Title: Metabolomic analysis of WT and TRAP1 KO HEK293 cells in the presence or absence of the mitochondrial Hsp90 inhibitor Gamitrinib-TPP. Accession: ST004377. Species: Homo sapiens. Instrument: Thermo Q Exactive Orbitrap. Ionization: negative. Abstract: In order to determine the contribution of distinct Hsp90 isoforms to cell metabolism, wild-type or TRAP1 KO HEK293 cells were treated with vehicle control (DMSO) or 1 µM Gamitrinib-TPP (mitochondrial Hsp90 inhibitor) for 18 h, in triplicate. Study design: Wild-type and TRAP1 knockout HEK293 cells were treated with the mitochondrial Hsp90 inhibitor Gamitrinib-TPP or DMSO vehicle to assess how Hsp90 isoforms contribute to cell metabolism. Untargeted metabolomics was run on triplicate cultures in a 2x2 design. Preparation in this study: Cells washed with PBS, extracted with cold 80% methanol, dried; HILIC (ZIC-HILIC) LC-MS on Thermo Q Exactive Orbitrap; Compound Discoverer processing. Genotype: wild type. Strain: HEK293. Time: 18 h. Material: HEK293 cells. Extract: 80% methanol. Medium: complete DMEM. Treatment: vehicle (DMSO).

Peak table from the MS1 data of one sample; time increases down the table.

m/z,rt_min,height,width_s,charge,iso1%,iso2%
194.956,12.85,2.9e5,25,-,-,-
140.977,12.85,2.1e5,17,-,-,-
127.040,12.85,1.5e5,445,-,-,-
194.876,12.85,8.0e4,25,-,-,-
139.980,12.85,6.2e4,23,-,-,-
184.986,12.85,5.9e4,24,-,-,-
164.957,12.85,5.3e4,41,-,-,-
296.895,12.85,4.7e4,47,-,-,-
289.999,12.85,3.9e4,17,-,-,-
276.937,12.85,3.7e4,27,-,-,-
140.047,12.85,3.3e4,49,-,-,-
79.966,12.85,3.1e4,9,-,-,-
73.233,12.85,3.0e4,18,-,-,-
130.040,12.85,2.9e4,35,-,-,-
198.893,12.85,2.7e4,17,-,-,-
488.878,12.87,3.1e5,18,-,-,-
96.945,12.87,1.2e5,21,-,-,-
632.787,12.87,1.1e5,32,-,-,-
176.929,12.87,1.0e5,21,-,-,-
197.895,12.87,1.0e5,28,-,-,-
238.982,12.87,6.4e4,30,-,-,-
194.964,12.87,4.5e4,17,-,-,-
91.029,12.87,4.2e4,101,-,-,-
192.023,12.87,4.2e4,17,-,-,-
176.999,12.87,2.7e4,14,-,-,-
122.033,12.87,2.7e4,39,-,-,-
510.860,12.89,3.2e5,31,-,-,-
195.020,12.89,8.2e4,18,-,-,-
194.932,12.89,5.8e4,19,-,-,-
322.045,12.89,4.0e4,18,-,-,-
194.926,12.89,3.7e4,13,-,-,-
119.031,12.89,3.2e4,371,-,-,-
136.007,12.89,3.0e4,14,-,-,-
608.840,12.91,1.4e5,25,-,-,-
233.155,12.91,3.7e4,374,-,-,-
611.805,12.91,3.6e4,14,-,-,-
149.061,12.91,2.9e4,25,-,-,-
194.954,12.93,2.0e5,28,-,-,-
428.857,12.93,1.0e5,39,-,-,-
330.880,12.93,1.0e5,45,-,-,-
730.768,12.93,7.0e4,13,-,-,-
706.822,12.93,6.9e4,19,-,-,-
292.938,12.93,6.0e4,22,-,-,-
124.991,12.93,5.4e4,46,-,-,-
175.025,12.93,4.3e4,26,-,-,-
178.884,12.93,4.2e4,34,-,-,-
96.020,12.93,3.3e4,16,-,-,-
194.968,12.93,2.9e4,16,-,-,-
154.026,12.93,2.7e4,28,-,-,-
145.014,12.95,4.3e5,5,-,-,-
117.056,12.95,2.2e5,367,-,-,-
572.792,12.95,7.0e4,25,-,-,-
489.994,12.95,5.5e4,15,-,-,-
159.103,12.95,3.2e4,38,-,-,-
93.009,12.95,3.0e4,23,-,-,-
826.785,12.95,2.7e4,22,-,-,-
357.000,12.98,2.8e5,21,1,9,-
135.045,12.98,1.4e5,17,-,-,-
630.824,12.98,1.0e5,35,-,-,-
160.025,12.98,8.7e4,17,-,-,-
96.961,12.98,6.6e4,34,-,-,-
454.976,12.98,4.5e4,19,-,-,-
526.833,12.98,4.1e4,31,-,-,-
752.753,12.98,3.7e4,36,-,-,-
457.857,12.98,3.1e4,20,-,-,-
432.857,13.00,2.2e5,35,-,-,-
289.115,13.00,5.7e4,16,-,-,-
728.805,13.00,5.2e4,21,-,-,-
538.819,13.00,4.8e4,36,-,-,-
232.925,13.00,3.6e4,8,-,-,-
335.879,13.02,1.1e5,25,-,-,-
139.938,13.02,5.2e4,35,-,-,-
423.161,13.02,5.2e4,36,-,-,-
492.823,13.02,4.6e4,21,-,-,-
149.024,13.02,4.3e4,296,-,-,-
221.066,13.02,2.9e4,23,-,-,-
352.890,13.04,2.4e5,30,-,-,-
534.805,13.04,1.7e5,40,-,-,-
474.813,13.04,1.5e5,23,-,-,-
336.876,13.04,5.8e4,36,-,-,-
197.012,13.04,4.1e4,32,-,-,-
554.781,13.04,3.2e4,21,-,-,-
152.047,13.04,2.9e4,36,-,-,-
360.876,13.04,2.8e4,10,-,-,-
212.024,13.06,5.3e4,17,-,-,-
195.017,13.06,4.9e4,13,-,-,-
162.956,13.06,4.8e4,28,-,-,-
96.977,13.06,3.8e4,29,-,-,-
119.039,13.06,2.9e4,10,-,-,-
207.051,13.06,2.7e4,38,-,-,-
103.004,13.11,1.6e5,32,-,-,-
172.025,13.11,6.8e4,21,-,-,-
556.789,13.11,3.1e4,9,-,-,-
145.008,13.13,5.8e4,8,-,-,-
134.036,13.13,5.2e4,63,-,-,-
155.010,13.13,2.9e4,17,-,-,-
242.991,13.15,4.4e5,14,1,6,-
284.948,13.15,2.4e5,13,-,-,-
532.842,13.15,2.1e5,32,-,-,-
387.010,13.15,1.4e5,17,-,-,-
458.853,13.15,9.0e4,40,-,-,-
654.768,13.15,4.9e4,40,-,-,-
548.815,13.15,4.7e4,25,-,-,-
145.019,13.15,4.1e4,14,-,-,-
652.805,13.15,4.0e4,27,-,-,-
216.013,13.15,3.3e4,23,-,-,-
134.025,13.15,2.8e4,52,-,-,-
454.839,13.17,1.1e5,31,-,-,-
365.120,13.17,5.4e4,14,-,-,-
328.954,13.17,2.8e4,9,-,-,-
394.846,13.19,3.7e5,26,1,12,-
289.033,13.19,3.4e5,18,1,8,-
450.838,13.19,4.3e4,29,-,-,-
302.958,13.19,3.9e4,10,-,-,-
264.973,13.19,3.6e4,13,-,-,-
574.801,13.22,5.2e4,21,-,-,-
480.982,13.24,2.0e5,16,-,-,-
241.060,13.24,1.4e5,37,-,-,-
504.053,13.26,1.1e5,13,-,-,-
338.989,13.26,5.0e4,18,-,-,-
554.826,13.26,4.8e4,26,-,-,-
188.057,13.28,1.8e5,14,-,-,-
425.081,13.28,7.0e4,16,-,-,-
466.043,13.28,5.3e4,14,-,-,-
139.999,13.28,2.9e4,36,-,-,-
116.935,13.28,2.8e4,6,-,-,-
198.959,13.28,2.7e4,34,-,-,-
133.009,13.30,2.7e5,8,-,-,-
280.983,13.30,6.2e4,21,-,-,-
194.997,13.30,5.7e4,41,-,-,-
167.002,13.30,5.7e4,26,-,-,-
264.109,13.30,4.1e4,8,-,-,-
98.044,13.30,4.0e4,186,-,-,-
222.008,13.30,3.8e4,17,-,-,-
155.021,13.30,3.0e4,21,-,-,-
190.015,13.30,2.9e4,10,-,-,-
119.039,13.30,2.8e4,14,-,-,-
434.864,13.32,2.3e5,36,-,-,-
238.977,13.32,1.6e5,16,-,-,-
356.862,13.32,1.2e5,25,-,-,-
352.914,13.32,5.8e4,17,-,-,-
526.035,13.32,4.9e4,13,-,-,-
428.058,13.32,4.0e4,12,-,-,-
184.002,13.35,3.9e5,16,-,-,-
239.035,13.35,9.3e4,18,-,-,-
132.975,13.35,8.7e4,13,-,-,-
281.979,13.35,8.1e4,16,-,-,-
254.936,13.35,7.7e4,19,-,-,-
241.012,13.35,6.0e4,16,-,-,-
142.026,13.35,4.7e4,115,-,-,-
352.861,13.35,4.3e4,28,-,-,-
173.009,13.35,4.2e4,35,-,-,-
624.016,13.35,3.5e4,12,-,-,-
215.018,13.35,3.2e4,12,-,-,-
450.106,13.35,2.9e4,8,-,-,-
294.083,13.37,1.3e5,16,-,-,-
133.055,13.37,1.3e5,14,-,-,-
237.981,13.37,5.1e4,14,-,-,-
498.846,13.37,3.8e4,23,-,-,-
478.097,13.37,3.0e4,8,-,-,-
336.887,13.39,2.4e5,29,-,-,-
456.847,13.39,6.8e4,21,-,-,-
378.887,13.39,4.4e4,53,-,-,-
274.026,13.39,4.1e4,9,-,-,-
144.981,13.39,3.4e4,30,-,-,-
350.950,13.39,2.8e4,9,-,-,-
128.040,13.39,2.8e4,8,-,-,-
294.906,13.39,2.8e4,5,-,-,-
358.869,13.39,2.7e4,16,-,-,-
71.014,13.41,2.2e5,22,-,-,-
266.968,13.41,1.5e5,18,-,-,-
275.022,13.41,1.4e5,12,-,-,-
457.158,13.41,5.1e4,14,-,-,-
396.854,13.41,5.1e4,14,-,-,-
476.821,13.41,4.9e4,19,-,-,-
386.969,13.41,3.2e4,10,-,-,-
128.031,13.41,3.0e4,60,-,-,-
449.082,13.41,2.9e4,12,-,-,-
272.948,13.43,3.1e5,19,-,-,-
308.969,13.43,1.5e5,19,-,-,-
351.105,13.43,1.3e5,14,-,-,-
252.973,13.43,9.7e4,16,-,-,-
308.992,13.43,5.5e4,13,-,-,-
133.018,13.45,2.7e5,10,-,-,-
303.013,13.45,1.2e5,14,-,-,-
315.958,13.45,1.1e5,19,-,-,-
133.056,13.45,6.6e4,13,-,-,-
133.053,13.45,4.1e4,22,-,-,-
156.925,13.45,3.3e4,16,-,-,-
183.103,13.45,2.7e4,15,-,-,-
270.039,13.47,4.7e4,14,-,-,-
417.021,13.47,3.9e4,23,-,-,-
194.989,13.47,3.5e4,57,-,-,-
138.988,13.47,2.7e4,13,-,-,-
316.954,13.50,4.8e5,19,1,6,-
166.975,13.50,6.9e4,14,-,-,-
384.958,13.50,3.4e4,14,-,-,-
115.007,13.50,3.0e4,5,-,-,-
194.956,13.50,2.7e4,19,-,-,-
314.966,13.52,3.4e5,15,1,12,-
